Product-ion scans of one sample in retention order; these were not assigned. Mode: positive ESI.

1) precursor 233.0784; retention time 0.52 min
105.0305 (15) / 138.9813 (4) / 157.0171 (3) / 160.9865 (2) / 163.9765 (3) / 197.0145 (7) / 198.1390 (3) / 208.0861 (4) / 209.0600 (7) / 215.0198 (10) / 218.0769 (5) / 227.2328 (2) / 233.0807 (100).

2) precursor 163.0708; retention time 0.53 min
91.0546 (16) / 96.0500 (17) / 105.0341 (100) / 119.0187 (14) / 128.9889 (20) / 146.9805 (17) / 152.0635 (13) / 154.0755 (15).

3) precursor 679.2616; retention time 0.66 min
145.8248 (2) / 163.0056 (2) / 188.1667 (2) / 211.1010 (2) / 315.9746 (2) / 337.1042 (63) / 338.1068 (15) / 341.3852 (1) / 365.1370 (100) / 365.8947 (2) / 366.1418 (26) / 366.8207 (2) / 367.1402 (3) / 397.8268 (2) / 490.0000 (2) / 503.3462 (2) / 524.6818 (2) / 526.7621 (2) / 553.7506 (2) / 620.9882 (2) / 634.5108 (2) / 672.7006 (2).

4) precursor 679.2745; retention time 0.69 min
179.1067 (2) / 281.0357 (3) / 331.8212 (3) / 337.0508 (2) / 337.1048 (62) / 338.1121 (10) / 343.1466 (2) / 345.2118 (2) / 355.0873 (3) / 365.0875 (4) / 365.1350 (100) / 366.1360 (33) / 367.1393 (6) / 411.1276 (2) / 490.5756 (3) / 522.7570 (2) / 525.5018 (2) / 546.8533 (3) / 582.8666 (2) / 584.7059 (3) / 608.3790 (2) / 618.6166 (3).

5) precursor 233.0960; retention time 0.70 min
105.0335 (57) / 105.0890 (22) / 150.9804 (25) / 158.9229 (18) / 160.9903 (21) / 176.9184 (20) / 178.9999 (60) / 187.0078 (15) / 197.0106 (40) / 204.0227 (27) / 209.0639 (100) / 215.0189 (36) / 218.0742 (55).

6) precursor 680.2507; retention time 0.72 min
335.8698 (3) / 337.1044 (76) / 338.1095 (16) / 365.0544 (2) / 365.1345 (100) / 366.1403 (22) / 394.7533 (2) / 412.8437 (3) / 444.9068 (2) / 448.7596 (2) / 462.8899 (2) / 478.6904 (3) / 484.8711 (3) / 484.9335 (2) / 505.0745 (3) / 516.2288 (3) / 526.5527 (2) / 538.0516 (2) / 586.4594 (2) / 588.6705 (3) / 616.9132 (3) / 668.9642 (3).

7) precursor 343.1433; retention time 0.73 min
105.0333 (33) / 106.0374 (4) / 149.0555 (2) / 163.0225 (2) / 163.0747 (100) / 164.0793 (12) / 194.9531 (2) / 195.0543 (3) / 247.0326 (2) / 262.9757 (2) / 280.9135 (4) / 282.8403 (3) / 293.0674 (2) / 295.2305 (2) / 308.9821 (2) / 310.8859 (3) / 315.0490 (2) / 323.1605 (2) / 338.2092 (3).

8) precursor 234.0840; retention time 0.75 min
105.0347 (44) / 106.0373 (34) / 178.9770 (27) / 178.9952 (29) / 188.9653 (78) / 207.0480 (32) / 211.9403 (22) / 212.9756 (54) / 215.0194 (48) / 234.0845 (100).

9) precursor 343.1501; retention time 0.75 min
105.0343 (30) / 106.0367 (3) / 149.0560 (2) / 156.9868 (4) / 163.0761 (100) / 164.0798 (11) / 165.0783 (3) / 168.9942 (2) / 170.9187 (2) / 173.9163 (3) / 177.0000 (2) / 181.9362 (2) / 247.0015 (2) / 283.0181 (4) / 291.0663 (3) / 300.8885 (3) / 329.9268 (2) / 341.1167 (2).

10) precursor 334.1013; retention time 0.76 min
95.0502 (3) / 105.0348 (20) / 138.9942 (3) / 147.1109 (4) / 149.0597 (100) / 150.0634 (11) / 182.9172 (2) / 187.9426 (3) / 192.9167 (2) / 197.0097 (3) / 205.0468 (3) / 216.0532 (2) / 252.9215 (2) / 287.8409 (2) / 290.1151 (3) / 297.9015 (2) / 313.9799 (2) / 314.8803 (3) / 315.8550 (3) / 332.1914 (2).

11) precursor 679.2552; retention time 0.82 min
149.0637 (2) / 215.0241 (4) / 243.0944 (2) / 262.1190 (2) / 296.6996 (4) / 322.1331 (2) / 337.1044 (44) / 338.1067 (14) / 365.0708 (6) / 365.1349 (100) / 365.7132 (3) / 366.1007 (3) / 366.1383 (26) / 367.1240 (3) / 369.3620 (2) / 373.0546 (2) / 445.8295 (2) / 453.9297 (5) / 482.9959 (2) / 520.8730 (2) / 539.9159 (2) / 605.3514 (2).

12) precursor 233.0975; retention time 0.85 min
105.0148 (29) / 105.0331 (100) / 118.9102 (15) / 189.0480 (14) / 191.9992 (17) / 196.9676 (18) / 197.0152 (44) / 201.0058 (17) / 209.0638 (18) / 215.0291 (38) / 218.0691 (26).

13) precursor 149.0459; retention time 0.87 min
90.9030 (6) / 95.0379 (8) / 105.0332 (100).

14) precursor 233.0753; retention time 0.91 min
77.0361 (13) / 102.9694 (14) / 105.0357 (50) / 106.0395 (10) / 115.0043 (13) / 127.0376 (13) / 148.9921 (16) / 161.9937 (17) / 177.0090 (9) / 179.0022 (17) / 180.0033 (12) / 188.9624 (9) / 197.1375 (9) / 204.0248 (13) / 204.9866 (12) / 209.0667 (100) / 215.0172 (62) / 218.0677 (26) / 219.0748 (14).

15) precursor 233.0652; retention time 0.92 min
97.1003 (38) / 105.0338 (59) / 145.0885 (23) / 158.9267 (22) / 164.9861 (24) / 190.9857 (24) / 197.0114 (70) / 209.9697 (23) / 210.0697 (27) / 211.0737 (28) / 215.0208 (100) / 218.0722 (30).

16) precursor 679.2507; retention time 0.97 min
237.1322 (1) / 285.0698 (1) / 308.8804 (2) / 313.2840 (2) / 337.1053 (46) / 338.1027 (10) / 365.1370 (100) / 366.1395 (33) / 367.1015 (1) / 367.1455 (3) / 383.0197 (2) / 389.0296 (2) / 427.0603 (2) / 436.9442 (2) / 468.9322 (2) / 469.4648 (2) / 477.5502 (2) / 478.5558 (2) / 516.3302 (2) / 554.5714 (2) / 565.8226 (2) / 663.6730 (2).

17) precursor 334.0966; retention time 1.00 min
85.1008 (3) / 105.0298 (6) / 149.0598 (100) / 149.8170 (2) / 150.0631 (17) / 187.0515 (3) / 197.0146 (2) / 201.0144 (2) / 214.9175 (3) / 233.0360 (2) / 233.0852 (2) / 250.9064 (2) / 252.0566 (2) / 253.0163 (2) / 264.8662 (3) / 294.1122 (2) / 297.2597 (3) / 308.9183 (3) / 315.1246 (4) / 318.8791 (2) / 328.8903 (2) / 334.1016 (13).

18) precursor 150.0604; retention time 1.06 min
99.0014 (11) / 105.0334 (100) / 116.9585 (8) / 122.0191 (8) / 128.0140 (11) / 131.9799 (17) / 132.0058 (14) / 146.0277 (11) / 150.0637 (67).

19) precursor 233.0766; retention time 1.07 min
77.0370 (5) / 105.0304 (8) / 106.0335 (4) / 190.9547 (4) / 197.0132 (7) / 204.9217 (4) / 209.0616 (15) / 211.0220 (3) / 215.0190 (8) / 218.0714 (4) / 220.9460 (4) / 233.0781 (100).

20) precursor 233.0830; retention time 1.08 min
105.0330 (50) / 160.9644 (11) / 160.9930 (11) / 163.9558 (15) / 179.0040 (9) / 197.0100 (18) / 205.9713 (18) / 209.0636 (100) / 210.0202 (16) / 215.0238 (45) / 217.0134 (11) / 218.0681 (30) / 218.2221 (14) / 219.0752 (24) / 220.0295 (10) / 221.0666 (21) / 230.9283 (13).

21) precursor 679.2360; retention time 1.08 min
122.9044 (3) / 233.0764 (2) / 249.0436 (2) / 286.9084 (3) / 296.9135 (2) / 337.1049 (70) / 338.1047 (10) / 365.0549 (2) / 365.1358 (100) / 366.1381 (30) / 368.7395 (3) / 368.9760 (2) / 449.0869 (3) / 476.9081 (4) / 518.5374 (3) / 529.6461 (2) / 553.0154 (4) / 577.5242 (3) / 598.9136 (3) / 608.8835 (2) / 613.3301 (4) / 637.5369 (2).

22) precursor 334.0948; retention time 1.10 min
89.0584 (2) / 104.0197 (4) / 105.0336 (7) / 109.0975 (3) / 149.0587 (100) / 150.0636 (15) / 151.0614 (2) / 151.0960 (8) / 178.9964 (2) / 194.0129 (2) / 215.0239 (4) / 233.9481 (3) / 253.0347 (3) / 254.9523 (3) / 268.8900 (2) / 270.8894 (2) / 274.8476 (3) / 284.8593 (2) / 292.8903 (2) / 311.0541 (2) / 317.1192 (2) / 334.0972 (8).

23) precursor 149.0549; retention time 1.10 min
90.9061 (4) / 93.0705 (4) / 95.0483 (5) / 105.0338 (100) / 120.9567 (4) / 122.0181 (5).

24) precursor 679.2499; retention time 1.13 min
160.9940 (2) / 179.0029 (2) / 183.0982 (2) / 267.0632 (2) / 319.0453 (2) / 323.0240 (2) / 337.0638 (4) / 337.1059 (57) / 337.1660 (2) / 338.1057 (18) / 365.0405 (2) / 365.0832 (7) / 365.1363 (100) / 366.1404 (29) / 420.9868 (3) / 509.9062 (3) / 540.2967 (5) / 552.8858 (2) / 603.2374 (3) / 612.5751 (3) / 643.6938 (3) / 651.5460 (2).

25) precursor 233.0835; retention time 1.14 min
105.0313 (49) / 118.9849 (23) / 121.0283 (26) / 137.0632 (41) / 147.9773 (19) / 150.9247 (29) / 150.9835 (24) / 160.9869 (21) / 163.0688 (37) / 170.9127 (29) / 179.0102 (36) / 181.0817 (48) / 192.9843 (20) / 193.0080 (20) / 209.0656 (35) / 210.9522 (18) / 214.9220 (29) / 215.0204 (100) / 228.9651 (22).

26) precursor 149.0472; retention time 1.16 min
105.0334 (100) / 122.0197 (5) / 123.0135 (5) / 130.9949 (4) / 131.9329 (6).

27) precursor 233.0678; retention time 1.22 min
76.9723 (34) / 90.9742 (30) / 105.0319 (49) / 116.0409 (21) / 146.9761 (34) / 159.9677 (29) / 164.9706 (30) / 178.9995 (100) / 179.0965 (28) / 191.2462 (21) / 196.9784 (24) / 197.0134 (29) / 209.0590 (49) / 211.0056 (32) / 215.0190 (24) / 215.1753 (26) / 216.8985 (33) / 218.0693 (72) / 222.9417 (28).

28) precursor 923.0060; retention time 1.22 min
236.9572 (4) / 247.9328 (6) / 249.9292 (3) / 321.9334 (10) / 341.9336 (6) / 342.9197 (4) / 350.9698 (3) / 431.9562 (5) / 477.1201 (3) / 543.9620 (7) / 565.9035 (3) / 565.9586 (15) / 566.9388 (4) / 655.9714 (3) / 657.9663 (6) / 675.9944 (7) / 677.9767 (28) / 678.9610 (5) / 789.9080 (3) / 789.9897 (42) / 790.9887 (6) / 923.0146 (100).

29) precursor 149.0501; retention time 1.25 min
84.9601 (5) / 95.0484 (6) / 102.0102 (4) / 105.0344 (100) / 123.0401 (6) / 132.0043 (4) / 138.0287 (7) / 138.9526 (4).

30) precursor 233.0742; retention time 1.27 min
105.0361 (12) / 117.0083 (7) / 160.9742 (3) / 179.0063 (11) / 191.0256 (4) / 197.0186 (14) / 209.0678 (11) / 210.0614 (6) / 215.0010 (5) / 215.0254 (5) / 217.0308 (3) / 233.0771 (100).

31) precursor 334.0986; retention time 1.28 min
77.0378 (5) / 105.0120 (2) / 105.0322 (13) / 133.9127 (4) / 149.0312 (6) / 149.0602 (100) / 150.0633 (28) / 151.0663 (2) / 166.0511 (3) / 174.1126 (3) / 176.9324 (4) / 207.9563 (3) / 215.0248 (8) / 227.2000 (3) / 227.9592 (2) / 233.0674 (2) / 233.1184 (2) / 272.9123 (2) / 302.8607 (2) / 309.8600 (3) / 330.8467 (2) / 334.0978 (15).

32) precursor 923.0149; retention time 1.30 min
175.9881 (10) / 227.9218 (8) / 234.9687 (6) / 245.9362 (8) / 247.9322 (20) / 250.9121 (24) / 299.9280 (9) / 319.9259 (10) / 321.9304 (13) / 433.9477 (11) / 453.9466 (7) / 454.9274 (7) / 545.9583 (8) / 563.9628 (6) / 565.9656 (19) / 609.0084 (6) / 655.9710 (9) / 675.9810 (10) / 677.9767 (59) / 678.9840 (18) / 789.9870 (60) / 923.0127 (100).

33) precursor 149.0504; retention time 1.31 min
83.0475 (7) / 84.9572 (6) / 95.0477 (5) / 105.0320 (100) / 106.0426 (8).

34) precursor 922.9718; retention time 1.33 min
229.9218 (15) / 245.9368 (9) / 247.9333 (25) / 250.9108 (12) / 299.9213 (8) / 319.9321 (21) / 321.9313 (23) / 339.9526 (8) / 431.9399 (11) / 433.9365 (9) / 453.9340 (8) / 453.9661 (10) / 454.9510 (8) / 456.9624 (10) / 543.9623 (9) / 545.9620 (22) / 565.9688 (21) / 657.9585 (9) / 677.9756 (69) / 678.9763 (9) / 789.9896 (100) / 791.0018 (19).

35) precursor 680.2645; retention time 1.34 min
126.9283 (1) / 161.0983 (1) / 179.0052 (2) / 244.0863 (2) / 247.0888 (1) / 262.8988 (2) / 275.3197 (1) / 337.1035 (45) / 338.1114 (9) / 339.1173 (4) / 352.8275 (3) / 365.1361 (100) / 366.1420 (14) / 366.7052 (2) / 367.1388 (7) / 368.1262 (3) / 435.0595 (2) / 444.9740 (2) / 451.9399 (3) / 512.8806 (2) / 516.9005 (2) / 577.0123 (2).

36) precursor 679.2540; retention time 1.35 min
317.7668 (3) / 318.1936 (2) / 337.1025 (40) / 338.1052 (9) / 339.1148 (3) / 358.8710 (2) / 364.6557 (2) / 365.0124 (3) / 365.1353 (100) / 365.1863 (2) / 365.9281 (2) / 366.0946 (2) / 366.1422 (24) / 367.1456 (3) / 410.8955 (2) / 413.0853 (2) / 450.7265 (2) / 470.0283 (2) / 496.5589 (2) / 530.3385 (2) / 638.0508 (2) / 652.5466 (2).

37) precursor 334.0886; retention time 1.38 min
89.0582 (3) / 89.0768 (3) / 105.0295 (4) / 111.1164 (2) / 111.9731 (3) / 127.0792 (4) / 129.0355 (2) / 149.0205 (4) / 149.0588 (100) / 150.0618 (19) / 151.0902 (2) / 179.0035 (2) / 179.1101 (2) / 215.0222 (6) / 224.9375 (2) / 233.9709 (2) / 267.0672 (2) / 284.1293 (3) / 309.9238 (3) / 310.0099 (3) / 310.9795 (3) / 334.0930 (8).

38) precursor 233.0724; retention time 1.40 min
105.0312 (8) / 106.0375 (7) / 139.9934 (8) / 148.0428 (10) / 172.9479 (7) / 196.9669 (4) / 204.0203 (6) / 209.0637 (15) / 210.9406 (8) / 215.0238 (5) / 216.0254 (4) / 218.0703 (7) / 219.0150 (5) / 233.0757 (100).

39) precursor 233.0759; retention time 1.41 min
105.0348 (23) / 106.0359 (3) / 125.0978 (4) / 162.9920 (3) / 179.0028 (3) / 180.1098 (5) / 181.0025 (4) / 189.9239 (4) / 190.9604 (4) / 196.9960 (5) / 198.0221 (3) / 199.0417 (4) / 206.0205 (3) / 209.0654 (28) / 210.0676 (5) / 215.0218 (7) / 218.0712 (4) / 223.0495 (4) / 223.9176 (3) / 233.0772 (100).

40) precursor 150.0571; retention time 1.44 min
77.0379 (11) / 99.0035 (10) / 105.0325 (100) / 110.0053 (11) / 122.0213 (9) / 141.9556 (9) / 146.0331 (12).

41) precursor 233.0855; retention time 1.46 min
105.0338 (68) / 160.9919 (19) / 174.9808 (30) / 197.0101 (34) / 202.0128 (29) / 209.0663 (100) / 210.0875 (20) / 215.0215 (41) / 218.0581 (29) / 218.0796 (19).

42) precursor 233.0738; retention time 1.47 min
79.0566 (5) / 105.0318 (22) / 106.0356 (4) / 106.0484 (4) / 114.8412 (4) / 157.0118 (2) / 158.9672 (2) / 174.9816 (3) / 176.9443 (4) / 179.0002 (3) / 197.0132 (6) / 200.0680 (4) / 202.8786 (4) / 208.9689 (2) / 209.9495 (4) / 210.0746 (7) / 215.0207 (4) / 217.0599 (2) / 218.0706 (11) / 220.0707 (2) / 227.9710 (2) / 233.0777 (100).

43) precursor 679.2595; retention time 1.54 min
233.0804 (2) / 283.0279 (1) / 337.0164 (1) / 337.1052 (54) / 338.0679 (1) / 338.0999 (4) / 340.1146 (2) / 351.3135 (1) / 353.1059 (2) / 363.6612 (1) / 364.7314 (1) / 365.1365 (100) / 366.0605 (2) / 366.1415 (20) / 366.1886 (2) / 367.1331 (3) / 393.3730 (1) / 448.3889 (1) / 506.4612 (1) / 538.4452 (1) / 538.5840 (2) / 663.0740 (2).

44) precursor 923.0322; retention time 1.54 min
175.9906 (19) / 229.9180 (12) / 247.9319 (34) / 259.9341 (12) / 277.9569 (9) / 319.9316 (27) / 321.9285 (15) / 348.9774 (8) / 433.9496 (12) / 452.9355 (11) / 453.9452 (24) / 454.9364 (14) / 472.9431 (12) / 545.9580 (9) / 565.9612 (26) / 566.9537 (11) / 657.9733 (24) / 677.9759 (78) / 678.9755 (11) / 769.9921 (10) / 789.9849 (100) / 790.9992 (18).

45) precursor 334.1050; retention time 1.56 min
77.0378 (3) / 105.0341 (7) / 149.0598 (100) / 150.0643 (7) / 197.0118 (4) / 215.0196 (5) / 223.0613 (4) / 225.9490 (3) / 245.1972 (3) / 260.9047 (3) / 263.0738 (2) / 283.0934 (3) / 293.1302 (3) / 305.1500 (3) / 309.8840 (4) / 312.0100 (4) / 313.0368 (3) / 319.0511 (2) / 328.9113 (3).

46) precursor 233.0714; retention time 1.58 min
77.0379 (12) / 105.0332 (100) / 106.0354 (32) / 109.0985 (15) / 146.8846 (9) / 157.0525 (22) / 160.9882 (12) / 168.9459 (12) / 175.0048 (13) / 176.9406 (12) / 197.0193 (26) / 200.0561 (16) / 209.0615 (65) / 209.2080 (13) / 211.0370 (16) / 213.9142 (11) / 215.0239 (41) / 216.9226 (15) / 218.2201 (9) / 223.9492 (16).

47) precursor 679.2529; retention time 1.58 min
243.1038 (2) / 277.0207 (2) / 293.7915 (4) / 314.6982 (3) / 337.0623 (4) / 337.1041 (64) / 338.1104 (15) / 365.0616 (3) / 365.0992 (6) / 365.1380 (100) / 366.1385 (35) / 367.1362 (5) / 489.1399 (2) / 518.4678 (3) / 518.8916 (2) / 549.4872 (3) / 569.9116 (2) / 571.9169 (3) / 592.9824 (2) / 601.9458 (3) / 642.1124 (3) / 673.0233 (4).

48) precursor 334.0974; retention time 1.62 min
105.0121 (2) / 105.0325 (16) / 149.0593 (100) / 150.0632 (15) / 151.0978 (2) / 152.0661 (3) / 160.9963 (3) / 179.0041 (5) / 184.9693 (3) / 195.0305 (2) / 217.0628 (4) / 222.9082 (2) / 250.9381 (4) / 250.9558 (3) / 268.8865 (2) / 295.1161 (2) / 301.0699 (3) / 306.9253 (5) / 319.0491 (3) / 322.9019 (2) / 330.0870 (3) / 334.0970 (28).

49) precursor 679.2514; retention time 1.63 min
80.0862 (3) / 85.0100 (3) / 105.0315 (3) / 253.0226 (2) / 266.8982 (2) / 283.0222 (2) / 285.0696 (2) / 327.1221 (2) / 337.1031 (42) / 338.1158 (12) / 364.8262 (2) / 365.0703 (4) / 365.1360 (100) / 366.1407 (22) / 367.1473 (5) / 423.9857 (2) / 445.0913 (2) / 492.7664 (2) / 494.0408 (2) / 570.9203 (2) / 621.1832 (3) / 638.0568 (3).

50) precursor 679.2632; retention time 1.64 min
216.8375 (2) / 243.1050 (3) / 252.8956 (2) / 337.0715 (4) / 337.1046 (63) / 338.0257 (2) / 338.1065 (13) / 339.1010 (2) / 365.1349 (100) / 366.0264 (2) / 366.1388 (29) / 367.1432 (4) / 381.8952 (2) / 398.9305 (2) / 415.8529 (3) / 461.7671 (2) / 494.4362 (2) / 514.9396 (2) / 517.5306 (2) / 532.2864 (2) / 535.2247 (2) / 535.9355 (2).

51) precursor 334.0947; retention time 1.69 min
105.0342 (21) / 136.9295 (2) / 149.0316 (2) / 149.0594 (100) / 150.0613 (12) / 152.0820 (4) / 165.0901 (3) / 178.9995 (2) / 182.0440 (3) / 185.0847 (2) / 215.0232 (8) / 216.8455 (2) / 241.0388 (2) / 261.0353 (2) / 267.0514 (2) / 282.0938 (4) / 289.0192 (2) / 317.1107 (2) / 334.0967 (26).

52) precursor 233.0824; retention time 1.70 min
79.0532 (19) / 105.0305 (47) / 160.9899 (28) / 163.0770 (26) / 179.0072 (26) / 179.9238 (32) / 181.0352 (21) / 192.9852 (38) / 197.0140 (54) / 199.0084 (36) / 200.0626 (35) / 202.9993 (30) / 207.0485 (19) / 209.0620 (67) / 211.0275 (24) / 214.1268 (31) / 215.0208 (100) / 219.0206 (24).

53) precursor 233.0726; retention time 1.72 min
105.0199 (23) / 105.0353 (35) / 169.1181 (20) / 179.0026 (31) / 191.9696 (19) / 197.0100 (50) / 198.0110 (23) / 198.9320 (14) / 204.0666 (29) / 207.0191 (29) / 209.0347 (32) / 209.0666 (37) / 213.9219 (21) / 215.0200 (100) / 216.0270 (32) / 218.0725 (32) / 223.0941 (26).

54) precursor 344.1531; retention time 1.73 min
92.9307 (3) / 105.0337 (17) / 106.0349 (3) / 163.0750 (100) / 163.1999 (3) / 164.0810 (17) / 165.0844 (5) / 170.0191 (3) / 173.9741 (2) / 199.0711 (2) / 206.9706 (2) / 233.0326 (2) / 244.8655 (2) / 244.9241 (2) / 250.8889 (2) / 255.1116 (2) / 269.8736 (3) / 281.9095 (3) / 306.9304 (2) / 308.9330 (2) / 315.9784 (3) / 334.0265 (2).

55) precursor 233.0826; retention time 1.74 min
95.0454 (42) / 105.0330 (100) / 123.1142 (30) / 178.9995 (30) / 180.9720 (71) / 215.0237 (87) / 218.0696 (39).

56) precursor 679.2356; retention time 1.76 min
151.0637 (2) / 258.8643 (3) / 267.0549 (2) / 275.8961 (2) / 308.9536 (2) / 337.0503 (3) / 337.1054 (64) / 338.1094 (19) / 354.9423 (2) / 365.1353 (100) / 365.2209 (2) / 366.0975 (3) / 366.1393 (25) / 367.1470 (4) / 368.8385 (2) / 402.2870 (2) / 469.9661 (2) / 549.1206 (3) / 559.8738 (2) / 560.4568 (2) / 643.0925 (2) / 651.5538 (2).

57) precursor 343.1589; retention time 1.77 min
105.0335 (23) / 119.8532 (3) / 149.0578 (3) / 149.0959 (3) / 150.9841 (4) / 163.0426 (3) / 163.0751 (100) / 163.1143 (2) / 164.0779 (17) / 201.0083 (3) / 219.0240 (3) / 239.8095 (2) / 257.9550 (4) / 283.0220 (3) / 286.0331 (2) / 293.8862 (3) / 295.0868 (3) / 309.0630 (2) / 313.0521 (2) / 317.9251 (4) / 324.9979 (2) / 341.1166 (2).

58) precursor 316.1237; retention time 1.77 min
105.0337 (11) / 106.0346 (2) / 149.0596 (100) / 150.0620 (14).

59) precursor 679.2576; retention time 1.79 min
149.0619 (2) / 210.1041 (2) / 286.0639 (2) / 337.1045 (34) / 338.1113 (18) / 339.1133 (2) / 365.0336 (2) / 365.1351 (100) / 366.1078 (2) / 366.1447 (12) / 396.9116 (2) / 420.7581 (2) / 445.8165 (2) / 458.5058 (2) / 503.8890 (2) / 543.3840 (2) / 551.4827 (2) / 557.2788 (2) / 619.9133 (2) / 641.1147 (2) / 650.6542 (2) / 668.8286 (2).

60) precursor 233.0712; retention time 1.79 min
77.0210 (32) / 77.0943 (32) / 105.0337 (38) / 106.0382 (38) / 179.0054 (30) / 185.9632 (26) / 193.0014 (52) / 194.9183 (33) / 197.0123 (100) / 209.0654 (77) / 215.0207 (30).

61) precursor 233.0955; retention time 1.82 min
105.0353 (100) / 150.9873 (23) / 151.9902 (25) / 157.0255 (25) / 179.0014 (12) / 192.9785 (18) / 197.0137 (16) / 200.0572 (31) / 200.9862 (25) / 204.0215 (22) / 205.9481 (23) / 209.0208 (16) / 209.0659 (71) / 215.0240 (48) / 215.0456 (25) / 218.0737 (21) / 227.0551 (15).

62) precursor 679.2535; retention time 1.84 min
105.0351 (4) / 303.0398 (2) / 337.0594 (2) / 337.1056 (54) / 338.1064 (11) / 365.1365 (100) / 366.0646 (1) / 366.1417 (24) / 367.1346 (2) / 392.9570 (2) / 394.2589 (1) / 429.1860 (2) / 443.0966 (2) / 447.1328 (1) / 448.3734 (2) / 458.9186 (2) / 504.8257 (3) / 519.0515 (2) / 521.1394 (1) / 545.2054 (2) / 551.1824 (2) / 570.0680 (2).

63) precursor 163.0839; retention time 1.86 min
83.0508 (8) / 91.0541 (7) / 97.0338 (7) / 105.0325 (100) / 138.0251 (10) / 149.0644 (5).

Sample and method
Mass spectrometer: maXis
Sample: run type: blank
Title: Danone fermentation study
